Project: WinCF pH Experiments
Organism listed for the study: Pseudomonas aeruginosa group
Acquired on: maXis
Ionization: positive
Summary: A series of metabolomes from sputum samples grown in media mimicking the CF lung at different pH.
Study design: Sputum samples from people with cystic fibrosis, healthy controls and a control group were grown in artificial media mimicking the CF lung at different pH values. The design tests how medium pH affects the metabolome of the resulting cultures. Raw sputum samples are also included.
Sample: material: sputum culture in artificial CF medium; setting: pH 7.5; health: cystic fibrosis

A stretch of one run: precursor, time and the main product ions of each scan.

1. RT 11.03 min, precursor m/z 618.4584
m_z = np.array([123.0979,124.0857,125.0907,133.0845,163.0734,173.1180,219.2108,279.2071,301.1772,308.3009,325.3244,336.2273,336.2798,382.3316,413.2852,520.5013,529.4689,540.0004,542.0245,545.4730,557.4459,558.0186,560.5013,561.5039,562.5071,562.6580,615.5991,616.6854])
ab = np.array([12.6,36.6,11.7,11.7,13.1,12.0,15.8,12.0,11.7,14.2,11.7,14.2,21.9,12.0,12.2,13.1,11.7,14.7,12.0,12.4,13.1,11.7,100.0,37.3,12.6,15.3,12.4,12.4])

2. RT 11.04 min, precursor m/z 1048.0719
m_z = np.array([260.1674,264.2687,271.1204,431.3186,482.5298,502.4937,508.5894,509.5724,510.5620,510.6949,511.5640,512.5681,513.4786,513.5660,520.5088,521.5100,522.5141,522.5919,536.5703,538.5146,539.5217])
ab = np.array([2.8,4.7,2.1,2.1,5.4,2.2,3.5,3.1,100.0,2.3,42.3,17.9,2.0,2.0,35.6,10.2,4.7,2.3,2.2,4.3,2.9])

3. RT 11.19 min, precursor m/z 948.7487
m_z = np.array([147.0465,174.9320,175.1293,216.9191,247.8191,251.8785,276.2033,280.9541,284.1594,286.1777,287.1814,288.1948,288.9060,289.1560,289.1964,339.3829,439.2966,511.5864,522.5607,602.5543,607.3968,608.4050,615.5884,663.4529,664.4601,665.4667,811.6951,934.0228])
ab = np.array([9.6,10.7,11.2,11.1,10.1,12.1,9.7,10.4,27.2,100.0,29.4,93.5,10.4,13.8,21.6,10.2,9.7,10.9,10.9,12.4,30.0,10.2,9.7,19.1,31.5,11.2,10.4,10.7])

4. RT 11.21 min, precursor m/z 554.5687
m_z = np.array([133.0803,215.1156,245.1514,252.2640,260.1588,264.3099,268.3016,278.2856,282.2752,282.3228,284.3046,288.1963,297.2939,298.3053,305.1328,310.3037,440.4547,492.5501,493.5574,518.5210,518.5740,534.5705,535.5635,536.5673,551.6337,552.5005,552.5575,554.5626])
ab = np.array([10.3,12.0,10.5,27.1,18.3,10.5,10.3,13.6,19.2,19.1,11.8,15.2,12.9,11.6,10.7,14.7,11.6,10.3,21.1,11.3,18.3,13.2,32.5,43.6,21.8,11.1,16.9,100.0])

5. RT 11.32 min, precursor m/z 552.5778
m_z = np.array([77.9376,95.0866,120.9876,124.0502,135.1170,162.9998,254.2922,264.2706,282.2771,285.0176,288.1958,289.1972,296.2918,299.2691,320.3137,439.4395,442.2148,492.5510,494.5593,511.5653,518.5636,532.5515,534.5618,535.5701,536.5695,549.6156,550.5894,550.6329])
ab = np.array([6.7,6.5,6.8,7.5,7.5,11.5,6.3,11.3,7.9,6.8,100.0,26.4,7.1,6.7,7.5,6.2,6.4,11.5,8.1,11.7,6.2,9.3,8.6,6.4,6.5,12.7,7.1,7.3])

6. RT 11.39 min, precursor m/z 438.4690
m_z = np.array([106.9509,109.0663,124.0904,135.0065,137.0908,141.0735,164.1493,186.1844,200.1980,214.2134,241.0427,242.2524,242.2880,265.2099,270.2871,301.2192,303.1750,305.2448,315.1873,326.3046,368.3081,371.1594,371.2743,384.3991,403.2694,435.1798,436.3001,438.4681])
ab = np.array([8.7,15.1,9.6,11.3,11.1,11.8,11.1,14.3,10.7,10.7,9.4,11.3,9.3,9.6,11.1,8.7,10.3,10.7,9.6,10.9,10.7,12.3,10.9,13.2,10.0,9.1,10.0,100.0])

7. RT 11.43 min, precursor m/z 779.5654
m_z = np.array([146.9854,184.0887,258.1547,259.1560,260.1657,261.1689,261.2112,262.1694,279.8772,286.1774,287.1872,288.1952,309.2867,314.2530,467.1619,495.5334,496.5427,498.5896,508.1377,509.5938,522.5620,538.5837,576.6071,578.5299,721.4759,743.5534,776.6741,779.5680])
ab = np.array([4.6,9.5,6.4,4.7,100.0,16.8,4.8,6.7,4.6,11.0,4.9,7.1,8.4,5.4,4.6,7.6,5.8,4.9,4.7,6.0,6.1,4.6,4.8,6.0,5.0,4.8,6.9,29.1])

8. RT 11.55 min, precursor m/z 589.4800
m_z = np.array([109.1016,117.0888,123.1137,151.1198,152.0375,158.9626,163.0003,165.1083,195.0066,219.0584,262.2564,289.1172,312.2548,315.1946,321.2082,322.2243,325.3289,532.8513,546.4081,549.4138,553.4467,557.5320,562.2259,586.5865,587.4919,587.5460,587.5961,589.4760])
ab = np.array([30.4,22.0,23.8,21.5,27.6,29.9,31.3,25.7,21.0,22.9,30.8,23.8,22.9,25.2,28.5,29.4,28.0,27.6,24.8,25.2,21.0,25.2,22.0,42.1,21.5,41.1,59.3,100.0])

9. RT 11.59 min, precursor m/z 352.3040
m_z = np.array([113.0289,121.0969,148.1165,148.9863,151.0679,151.1217,158.9645,179.0790,181.0834,189.0946,197.0793,197.1519,198.2195,221.1248,226.1454,234.0388,235.0922,238.1682,245.2231,253.1141,261.3292,261.8114,263.0254,269.1927,271.7425,281.1014,329.7021,352.3020])
ab = np.array([8.3,9.0,7.1,10.1,7.4,9.5,10.0,6.2,13.3,8.3,5.9,5.7,7.4,14.5,6.1,6.9,7.4,6.6,6.9,10.0,7.6,8.6,6.1,5.7,8.3,8.1,9.5,100.0])

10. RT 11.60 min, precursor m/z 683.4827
m_z = np.array([124.0835,125.9905,130.1588,133.0891,161.0793,166.0978,239.1249,241.0884,261.1109,264.2656,277.1662,306.2590,333.7861,345.1648,359.0335,424.4480,429.0838,431.0999,489.0473,510.5494,590.5450,608.3948,615.4961,616.5002,617.5043,665.4447,666.5579,680.6598])
ab = np.array([11.5,11.9,12.5,11.1,13.8,12.9,11.1,11.7,15.2,14.2,11.5,17.2,11.7,12.7,16.8,13.1,32.4,11.5,10.9,11.3,11.3,16.0,100.0,68.8,18.3,14.0,13.3,12.1])

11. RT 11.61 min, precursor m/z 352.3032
m_z = np.array([95.0847,113.0311,124.0857,126.0396,134.1046,147.1168,157.0906,163.0759,166.0235,166.1029,167.1780,179.0658,184.0690,197.0766,213.1059,231.1560,251.1573,255.1263,285.1486,287.8739,292.1356,294.1572,306.9377,310.1815,311.1870,313.2135,350.2278,352.3014])
ab = np.array([9.0,7.1,7.5,7.5,9.0,11.0,9.6,10.9,18.3,9.7,6.7,8.4,9.9,10.1,7.7,12.9,6.9,9.9,9.0,5.8,6.9,8.2,5.8,6.4,5.8,8.6,6.2,100.0])

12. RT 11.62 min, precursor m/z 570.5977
m_z = np.array([159.0455,163.1528,175.0121,246.1215,256.2671,260.1781,261.1698,264.2667,265.2693,283.3233,286.3089,289.1006,298.3075,368.8239,426.4301,429.0570,432.6797,465.6815,484.9260,508.5389,508.5708,510.5968,514.3903,556.5474,561.5952,567.5685,568.5841,570.5972])
ab = np.array([14.2,15.7,12.9,17.5,17.0,13.1,14.4,16.0,18.6,25.5,19.1,13.4,20.9,16.0,13.9,14.2,14.2,15.5,13.1,12.9,20.4,14.2,17.8,12.9,17.0,19.1,34.8,100.0])

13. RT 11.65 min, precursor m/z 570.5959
m_z = np.array([125.0200,125.0800,133.0849,163.1500,192.0974,238.2457,264.2726,265.2741,266.2851,273.3284,279.2225,283.3229,284.2891,286.3422,296.2960,297.2925,298.3097,301.1486,301.2918,359.2060,360.7636,366.0078,377.2040,509.5501,550.5563,562.1080,568.5778,570.5975])
ab = np.array([12.5,10.8,10.6,9.6,9.8,10.0,17.3,21.5,10.0,13.1,9.6,14.6,9.6,10.8,9.6,12.7,10.0,11.3,10.8,9.4,10.0,10.2,11.9,9.2,10.4,9.2,52.9,100.0])

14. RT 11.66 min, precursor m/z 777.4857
m_z = np.array([109.0808,158.9726,161.0192,192.8944,226.7474,258.1481,258.2448,260.1664,260.2130,264.2734,324.2864,332.0787,408.2907,496.5493,497.5782,508.5887,575.5488,594.6064,603.5242,604.5501,641.5099,643.5219,654.1068,702.9777,707.6497,719.5491,773.6339,775.6739])
ab = np.array([14.8,11.8,13.8,16.9,16.9,18.3,12.6,72.6,10.8,12.8,10.8,13.0,11.2,13.2,11.8,12.6,13.6,11.6,10.8,12.0,100.0,17.3,12.4,12.4,10.8,11.0,13.0,18.7])

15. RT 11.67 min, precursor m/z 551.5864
m_z = np.array([51.0074,70.1012,187.1074,240.2590,250.2494,253.2699,254.2843,255.2889,263.8645,264.2689,265.2695,266.2755,266.3210,279.1223,281.3084,282.2809,282.3125,283.2814,284.2977,286.1768,287.1460,296.3257,448.9706,492.5505,493.5539,548.6141,549.3216,549.6170])
ab = np.array([11.7,7.9,8.8,8.2,7.9,9.1,17.5,9.1,8.7,66.4,28.5,14.5,8.1,11.7,8.2,22.9,19.7,16.0,13.5,9.1,8.4,15.7,10.0,100.0,36.9,40.2,8.5,46.4])

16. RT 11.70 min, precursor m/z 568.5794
m_z = np.array([132.1116,202.9828,245.1078,252.2657,264.2679,265.2705,268.3062,281.2346,282.3077,285.2893,287.1725,311.2358,312.2834,313.2871,332.3202,369.1734,454.4944,506.5522,520.5700,521.5859,523.5618,525.4626,554.5768,565.5194,565.6133,566.5088,566.5588,568.5818])
ab = np.array([13.4,10.9,12.3,9.5,100.0,33.0,10.7,9.0,9.5,9.8,9.6,8.8,17.5,9.2,9.5,9.3,8.8,15.2,14.7,10.7,9.8,10.3,9.5,34.3,12.0,12.6,10.6,77.0])

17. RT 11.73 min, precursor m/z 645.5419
m_z = np.array([109.0970,124.0867,129.0723,227.1806,260.1318,262.2477,264.2682,275.7183,280.2686,282.2780,303.2362,361.2783,387.2753,390.8707,393.3070,421.3245,463.1345,550.5349,559.5214,565.4897,589.4774,610.5248,642.5369,642.6017,643.5286,643.5702,643.6270,645.5394])
ab = np.array([16.9,33.0,14.5,15.0,17.2,13.9,24.1,13.9,15.8,13.9,18.8,15.0,25.7,14.5,18.2,18.5,15.8,15.0,14.5,17.7,27.6,15.8,35.7,30.6,18.0,23.3,22.3,100.0])

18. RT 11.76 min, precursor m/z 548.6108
m_z = np.array([136.1191,149.0540,159.1122,211.2091,219.2574,233.0695,254.2844,264.2693,268.3013,270.3162,278.2887,282.2855,282.3178,283.2045,286.0214,296.3261,297.3323,312.3165,313.2939,327.1584,362.3115,491.7226,492.5491,492.6009,493.5529,510.5510,534.5622,548.6124])
ab = np.array([17.0,15.4,14.1,13.1,14.1,14.4,14.6,25.4,16.2,15.9,14.1,13.6,48.3,17.5,14.1,24.4,21.1,13.4,13.1,13.4,20.8,15.4,100.0,17.0,34.7,15.9,18.8,71.7])

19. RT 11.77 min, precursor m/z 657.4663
m_z = np.array([99.1272,124.0854,132.1069,133.0797,147.0779,232.2054,241.1003,252.2006,262.1586,264.2612,276.1540,285.3058,297.2774,316.2421,342.3062,376.3572,382.3775,399.3614,589.4786,590.3797,603.5262,615.5593,654.5590,654.5994,655.3854,655.5687,655.6052,655.6755])
ab = np.array([13.3,19.4,13.3,15.4,11.0,14.3,13.1,12.9,12.2,15.4,15.6,11.7,12.6,12.2,13.1,12.4,12.9,15.6,100.0,11.7,11.9,11.7,11.2,15.0,11.7,11.9,16.8,22.4])

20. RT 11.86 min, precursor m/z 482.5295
m_z = np.array([95.0866,139.1110,177.1638,207.1188,224.2365,225.1184,226.2579,227.2559,230.2502,238.2542,240.2681,244.2281,254.2831,255.2883,256.2711,257.2752,258.2750,259.2737,260.1707,268.2967,283.3155,341.2173,457.5270,464.5219,465.5156,480.4413,480.5145,482.5304])
ab = np.array([6.8,8.6,8.8,6.3,7.5,7.5,7.8,6.6,8.1,8.0,9.5,7.3,19.4,19.6,8.1,8.1,18.7,8.0,8.1,10.3,8.8,6.6,6.6,10.3,6.3,13.4,57.2,100.0])

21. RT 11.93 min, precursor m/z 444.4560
m_z = np.array([120.9896,124.0788,139.0756,150.0994,161.1345,191.1774,192.9597,195.0500,217.1492,224.2331,229.1411,238.0421,247.0877,261.1650,261.1875,279.1216,291.2218,317.2928,321.0428,329.2109,375.3707,397.2786,401.2942,401.3336,410.2673,438.0023,442.4230,444.4557])
ab = np.array([18.2,18.8,14.3,10.4,14.6,15.1,12.0,19.6,19.3,10.9,12.9,14.3,12.6,16.2,10.1,14.3,13.4,14.8,9.0,13.4,16.0,10.6,12.6,14.3,11.5,9.5,11.2,100.0])

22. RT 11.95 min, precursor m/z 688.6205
m_z = np.array([144.0802,166.1027,168.1147,197.0793,202.9942,221.1395,239.2399,245.0114,258.9919,288.2649,317.2223,319.2101,335.2582,339.2371,489.4953,516.3777,522.6008,523.5871,619.5276,619.5809,620.5285,622.5382,624.0667,624.7273,686.2427,686.4365,686.6374,688.6191])
ab = np.array([14.8,11.5,14.2,11.7,11.3,13.7,14.4,12.4,15.9,13.3,12.6,11.9,16.1,11.7,11.3,11.7,25.2,12.2,49.3,16.1,13.3,11.5,11.7,11.9,13.5,17.5,28.5,100.0])

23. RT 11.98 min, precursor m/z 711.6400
m_z = np.array([83.8780,123.9727,160.1346,162.0596,232.8969,258.1484,259.1461,260.1643,260.2250,261.1680,261.2087,262.1429,262.1704,263.1725,264.1945,282.2758,287.0985,331.1727,377.3495,452.4791,453.4850,454.4932,479.5243,542.7649,641.5124,642.5098,688.1763,709.6408])
ab = np.array([2.6,2.5,3.9,3.4,2.6,5.1,2.5,100.0,4.0,19.5,3.3,3.2,6.1,3.0,3.3,3.0,2.9,2.5,3.5,8.2,4.5,5.6,2.5,2.5,13.6,5.1,2.7,4.3])

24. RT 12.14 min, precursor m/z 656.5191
m_z = np.array([111.1117,116.0516,121.0967,123.0425,139.1014,166.0937,176.1252,197.1907,212.1432,217.1580,221.1570,226.9499,264.2708,270.2794,283.2697,286.3086,338.2672,377.2948,425.3609,497.5625,587.0469,588.3721,588.5308,589.5378,589.6216,590.5445,652.6505,654.5530])
ab = np.array([16.8,9.4,10.7,9.9,10.1,10.1,10.9,10.3,10.7,9.0,9.5,9.4,17.9,9.7,12.4,11.6,9.7,9.2,10.5,11.1,11.3,12.0,100.0,67.0,10.9,12.2,11.5,11.5])

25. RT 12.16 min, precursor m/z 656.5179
m_z = np.array([153.1001,164.9928,217.0880,244.9461,246.1360,250.2602,252.2231,264.2615,275.0060,285.2961,295.0782,309.2298,377.2992,413.2001,464.5305,496.5424,586.7011,588.5291,588.5959,589.5371,590.5428,592.9043,612.5358,614.3820,653.5658,654.5367,654.5778,654.7198])
ab = np.array([13.5,11.4,16.1,13.3,11.0,9.6,10.8,10.6,10.4,10.8,11.6,12.7,11.4,13.1,9.8,14.9,11.2,100.0,18.0,48.2,9.8,10.2,10.4,11.2,10.4,20.0,11.0,12.0])

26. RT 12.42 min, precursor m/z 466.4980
m_z = np.array([120.9922,171.1388,203.0683,209.1896,212.2018,214.2249,217.1177,239.1298,242.2564,247.9704,256.2359,256.2773,268.0497,284.1361,287.1732,308.1826,308.9927,315.1977,329.2048,341.1406,344.1652,344.2205,374.1944,378.3084,407.3869,429.1011,464.5212,466.5009])
ab = np.array([6.4,8.1,8.4,8.2,9.9,8.1,9.0,9.6,6.4,8.5,10.4,8.5,7.0,8.7,9.6,6.8,7.8,7.6,6.2,12.3,7.0,7.1,6.7,11.0,6.4,8.9,13.8,100.0])

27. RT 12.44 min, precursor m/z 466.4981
m_z = np.array([109.1014,125.0664,125.0953,135.1195,155.1386,166.0953,171.1335,202.0695,206.8930,207.0274,211.7647,217.0883,223.1693,228.2322,233.1217,239.1478,242.2845,256.2708,271.2810,287.1764,323.1949,327.1628,374.3568,419.3651,425.4768,463.4478,464.5182,466.4973])
ab = np.array([10.7,10.1,8.1,11.1,7.5,9.7,7.6,10.9,8.5,10.1,8.1,8.3,9.2,9.2,8.1,9.2,7.8,10.9,8.8,8.3,8.3,8.5,10.7,8.3,8.1,8.7,10.1,100.0])

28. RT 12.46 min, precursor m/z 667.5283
m_z = np.array([126.0687,130.1013,186.1435,226.9475,241.1535,252.2708,262.1368,264.2702,265.2679,282.2719,292.3058,295.1606,297.2795,301.1396,310.3172,327.2388,341.3146,352.3181,363.2869,369.3498,373.3373,399.3506,463.2554,504.5228,546.2120,656.0746,664.5955,667.5306])
ab = np.array([13.0,12.8,12.4,9.9,13.4,9.9,11.8,16.9,38.5,13.6,9.9,12.8,30.5,10.1,9.9,15.7,10.3,13.0,12.6,14.0,10.3,15.0,10.9,13.4,11.3,12.0,12.6,100.0])

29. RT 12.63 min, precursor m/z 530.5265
m_z = np.array([110.0729,132.9903,135.1168,137.1042,139.9984,165.0922,166.0975,183.1718,254.2820,259.0524,271.0479,276.1705,283.2715,291.2592,297.1404,396.3561,435.0786,482.4444,484.4811,485.4144,489.4709,490.6830,507.9875,527.2839,527.5852,528.4711,528.5513,530.5262])
ab = np.array([9.5,11.8,10.2,10.0,9.3,8.9,12.9,8.7,11.8,9.6,7.7,8.3,10.8,9.8,8.3,9.1,7.5,9.1,10.6,9.5,8.3,7.1,12.4,10.0,18.5,8.9,27.4,100.0])

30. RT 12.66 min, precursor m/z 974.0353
m_z = np.array([117.0948,162.9921,175.9698,216.9226,218.9256,219.9234,243.9454,285.9646,304.1856,323.9918,352.8951,354.8995,372.1757,382.1759,414.3929,458.6711,466.4981,467.2733,467.5014,468.5067,478.4279,508.5445,508.9595,509.5484,510.5509,512.3790,512.4376,852.4958])
ab = np.array([4.2,3.8,4.0,11.1,5.0,3.7,3.9,4.2,4.1,4.1,5.5,4.1,3.8,5.1,4.3,4.1,100.0,5.3,26.5,14.4,4.1,61.5,3.9,50.9,8.5,3.9,3.8,4.1])

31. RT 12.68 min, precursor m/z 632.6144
m_z = np.array([87.9141,123.0932,124.0870,125.0848,161.0743,166.0958,193.0899,213.1089,226.9531,227.0103,256.9935,262.2510,264.2700,271.1499,272.2344,282.3227,283.3289,285.3030,291.2021,305.2129,354.3205,380.3404,482.5223,509.5421,510.5536,629.5955,630.5815,632.6117])
ab = np.array([11.3,33.0,100.0,50.2,10.6,26.6,13.2,11.1,16.6,10.4,14.0,12.5,10.6,12.5,10.9,11.7,10.9,12.5,13.4,11.9,11.5,12.5,18.9,18.9,11.5,18.9,13.4,95.5])

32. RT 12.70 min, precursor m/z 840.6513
m_z = np.array([126.0976,158.9646,190.9918,216.9239,218.9178,259.1265,265.1575,270.9830,294.9418,301.0599,313.0659,314.2064,329.2513,330.2656,334.2729,335.3605,339.2814,426.4092,530.5444,543.4926,643.5246,644.5365,701.1589,774.6902,782.5607,784.6028,791.4494,840.6389])
ab = np.array([14.2,16.1,14.6,100.0,19.5,10.5,17.2,11.2,11.9,17.2,11.2,10.7,16.3,10.9,12.3,19.3,14.2,13.7,11.9,11.9,38.6,12.3,10.7,10.7,12.1,11.6,13.0,26.7])

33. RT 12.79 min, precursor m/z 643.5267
m_z = np.array([105.0759,124.0900,134.0562,136.0845,136.1007,137.1074,138.1053,154.0953,226.2470,262.2458,287.3108,305.2414,319.1832,339.2225,339.2925,340.2909,342.2901,361.2680,362.2735,364.2556,508.5537,509.5513,556.5355,595.8313,640.6014,641.6349,641.6819,643.5257])
ab = np.array([4.6,3.8,4.8,6.3,4.1,4.1,4.6,4.9,3.6,3.8,3.8,11.2,4.8,5.6,11.0,4.4,4.2,4.2,4.0,8.9,3.8,10.2,3.8,3.6,3.8,3.6,4.8,100.0])

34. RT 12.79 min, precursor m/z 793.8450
m_z = np.array([133.0868,172.0029,176.0637,189.0481,202.9943,239.2185,251.1320,264.2680,278.8530,282.3091,284.1599,285.2240,286.1800,287.1871,287.2804,287.7692,288.0525,288.1962,289.1983,290.2055,372.1087,379.9138,439.1893,496.5421,508.5448,509.5532,617.5245,643.5090])
ab = np.array([7.0,7.0,6.5,7.3,8.6,7.7,6.2,6.6,8.0,6.4,13.7,8.5,100.0,17.5,6.2,6.4,6.7,86.4,46.2,6.4,9.1,6.6,6.3,7.8,55.8,12.9,7.2,6.6])

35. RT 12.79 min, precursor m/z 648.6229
m_z = np.array([133.0868,138.0860,139.0882,140.0856,181.0743,193.1892,239.1485,253.2817,254.2792,260.1604,264.2681,265.2722,266.2104,266.2914,266.9828,267.1387,279.2349,282.2755,282.3238,300.3014,302.2957,345.2015,419.4012,473.4626,480.5529,536.5771,645.5342,646.6262])
ab = np.array([18.2,10.6,13.7,15.2,11.8,10.6,12.0,14.3,12.4,11.4,100.0,23.9,10.4,17.6,9.8,10.8,10.4,30.7,15.1,13.5,10.6,10.6,13.3,10.4,12.5,12.4,16.2,18.3])

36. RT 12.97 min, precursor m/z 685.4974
m_z = np.array([120.9876,174.1473,176.0648,179.1174,179.1483,193.1202,205.1125,239.1048,259.2384,283.2819,285.1552,288.2213,339.2702,340.2961,359.0278,360.0266,496.5308,508.5387,518.4669,547.4743,600.6057,615.2743,617.4346,617.5086,618.5102,619.5167,620.5178,683.6382])
ab = np.array([8.2,9.7,7.7,10.4,8.2,7.0,8.7,8.7,8.2,7.5,6.8,8.9,9.9,8.0,13.1,7.8,7.2,9.4,9.4,8.7,11.8,11.8,7.3,100.0,36.2,8.7,26.8,7.7])

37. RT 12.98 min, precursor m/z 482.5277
m_z = np.array([179.1828,197.1547,209.0743,226.2501,228.2307,230.2411,243.1358,254.2850,256.2586,269.2971,282.3230,284.2924,286.3110,287.1828,295.9017,296.3259,298.3069,301.1391,367.9906,390.2975,421.3943,433.3603,435.2617,463.1393,464.5207,479.5026,480.5141,482.5280])
ab = np.array([13.1,9.2,11.9,9.9,12.6,10.1,11.3,16.0,32.4,10.1,13.3,9.5,9.7,10.6,9.0,9.2,10.4,10.1,12.2,9.0,9.5,9.7,9.7,11.7,9.9,12.2,74.3,100.0])

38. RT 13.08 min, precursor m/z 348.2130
m_z = np.array([107.0575,119.0820,125.1017,125.8521,143.0894,148.0860,148.1213,166.0961,166.1284,190.0955,194.1131,197.0960,203.0735,205.7591,206.1385,217.1348,230.1404,231.1422,248.1520,249.1576,250.0117,279.2016,290.1749,291.1577,318.2534,320.1571,331.1617,346.2030])
ab = np.array([5.7,5.7,7.6,4.8,4.9,36.5,6.2,7.2,6.5,5.8,6.3,5.2,6.0,4.7,9.5,4.8,100.0,34.6,20.2,4.7,7.1,4.9,5.8,5.6,4.9,5.4,5.0,5.4])

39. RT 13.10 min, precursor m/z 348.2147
m_z = np.array([58.0536,85.9752,107.0635,119.0515,141.0328,148.0871,165.1019,166.0974,166.1154,175.0032,177.1052,185.8854,191.0949,206.1405,207.1322,223.1717,230.1400,230.1752,231.1435,233.1362,233.8196,248.1489,250.1498,251.1384,288.1938,304.8789,318.1927,332.1858])
ab = np.array([4.9,3.6,5.1,4.9,4.0,41.0,4.3,9.4,4.5,3.3,4.1,3.6,4.3,7.7,3.8,3.5,100.0,3.8,14.4,4.9,3.8,7.0,5.0,4.0,3.8,4.2,4.0,4.2])

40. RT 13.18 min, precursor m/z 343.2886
m_z = np.array([123.0934,125.1306,135.1146,153.9769,169.0645,184.0773,195.0197,219.0164,219.9293,239.2061,240.2309,240.2648,241.2367,242.2327,250.1123,259.2383,264.2694,264.9890,265.0667,265.2641,267.8701,281.2613,286.1898,286.2503,301.1493,303.9984,341.1839,341.2610])
ab = np.array([13.3,9.9,15.0,12.2,10.9,30.2,15.4,8.8,9.2,9.9,100.0,12.0,18.8,14.8,13.1,13.7,29.1,10.9,13.3,10.3,10.7,11.1,12.4,15.0,9.9,13.1,10.5,16.3])

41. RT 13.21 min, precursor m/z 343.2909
m_z = np.array([125.0042,158.9599,166.0723,173.1207,184.0755,188.1012,194.9282,206.0675,215.9564,233.1915,236.1024,240.2331,241.2352,255.0821,257.2614,261.0340,264.2687,265.2742,278.2131,280.9385,288.1102,288.8969,291.1465,296.2886,299.1902,322.2236,323.1699,327.1933])
ab = np.array([10.7,10.6,11.8,7.5,10.4,9.7,10.1,7.7,7.8,9.4,10.7,100.0,34.4,8.2,7.7,9.4,29.8,9.0,9.4,8.5,8.5,11.1,11.6,11.2,10.1,9.2,9.7,7.8])

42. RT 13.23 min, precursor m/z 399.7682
m_z = np.array([125.0018,181.0316,184.0733,207.1273,214.9278,228.9611,266.1067,277.1497,293.1519,294.1537,301.1530,313.2106,319.1876,320.8262,321.2128,337.2010,338.7104,339.2205,349.2260,357.2302,358.2350,361.0382,370.7489,371.2683,371.7585,372.2713,378.2682,388.2818])
ab = np.array([15.3,19.9,100.0,14.9,14.9,17.2,14.9,15.6,43.6,18.1,16.9,15.1,16.9,17.2,24.6,40.9,15.1,31.6,16.0,54.0,15.3,15.3,17.8,16.5,16.2,21.9,16.5,16.0])

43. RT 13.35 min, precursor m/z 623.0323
m_z = np.array([103.0374,143.9444,159.0699,186.0755,208.9681,242.9284,269.2679,271.2251,300.8531,308.1300,329.9767,331.9439,333.9678,336.9495,341.0228,385.7596,389.8934,395.9691,415.9760,457.9691,477.9903,478.9911,508.7953,534.6593,540.0112,541.0063,558.0203,623.0321])
ab = np.array([8.6,9.1,8.2,8.1,8.9,9.1,7.7,8.4,7.7,8.5,7.8,8.6,8.9,10.9,8.1,8.2,11.3,11.8,12.1,8.1,15.7,8.9,8.2,7.8,58.1,15.2,12.1,100.0])

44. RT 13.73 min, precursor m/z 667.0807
m_z = np.array([162.0494,215.1212,259.0495,282.9507,340.1861,346.8617,355.1701,365.9761,378.0332,388.9438,391.7833,439.9311,480.9007,495.6850,496.8363,505.0222,506.7524,518.9195,534.6359,544.8229,568.5195,581.2012,581.8675,621.8096,622.0253,623.0305,623.1586,637.9227])
ab = np.array([11.1,13.7,11.3,9.1,9.4,8.9,11.1,14.6,8.5,8.1,10.5,8.3,9.1,14.2,9.6,10.9,9.1,9.8,10.2,9.6,8.7,10.5,10.5,11.5,100.0,13.7,9.8,11.5])

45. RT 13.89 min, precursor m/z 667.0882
m_z = np.array([175.0298,194.0439,216.0058,226.1843,272.9694,314.9642,319.1407,338.9627,356.0060,385.9625,391.9761,409.0730,420.9333,444.9107,454.9072,458.9054,470.9489,512.7753,518.8019,540.0245,545.9000,551.9215,558.0231,611.8278,622.0303,623.0338,627.5827,651.6973])
ab = np.array([8.9,8.0,9.1,8.3,8.3,8.3,8.3,7.2,8.0,8.3,8.5,7.2,6.8,7.8,12.7,7.8,12.0,7.0,6.6,7.0,7.8,10.4,7.0,10.8,100.0,19.0,9.1,8.9])

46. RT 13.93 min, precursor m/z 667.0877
m_z = np.array([136.0660,149.0276,174.0398,187.0611,306.8471,342.8053,370.9364,392.0589,405.9954,411.1825,421.1781,423.8339,458.8203,459.9707,460.9048,463.8882,466.9501,499.4141,526.7783,553.7678,613.0724,621.2823,622.0295,622.3276,623.0359,623.1241,624.0272,641.2509])
ab = np.array([21.4,11.4,16.3,17.3,8.1,9.2,12.2,13.0,8.9,10.0,8.1,14.4,10.8,10.8,9.8,11.9,14.6,18.7,12.2,15.4,8.4,10.0,100.0,7.9,14.9,20.1,14.9,8.7])

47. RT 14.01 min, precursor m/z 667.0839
m_z = np.array([220.1270,274.9534,278.8200,356.8880,360.9551,368.8377,406.8850,417.0234,418.9090,428.9276,453.1750,461.1907,467.1219,484.7357,494.1950,504.8036,519.9935,522.7894,526.8604,536.8860,614.7125,618.3105,622.0295,622.1172,623.0312,623.9282,626.4779])
ab = np.array([8.9,11.9,10.6,13.0,5.3,5.3,5.3,10.6,8.9,10.6,8.0,17.9,7.1,6.6,8.2,11.9,14.4,7.3,7.1,13.0,7.5,9.3,100.0,9.1,20.6,9.5,5.5])
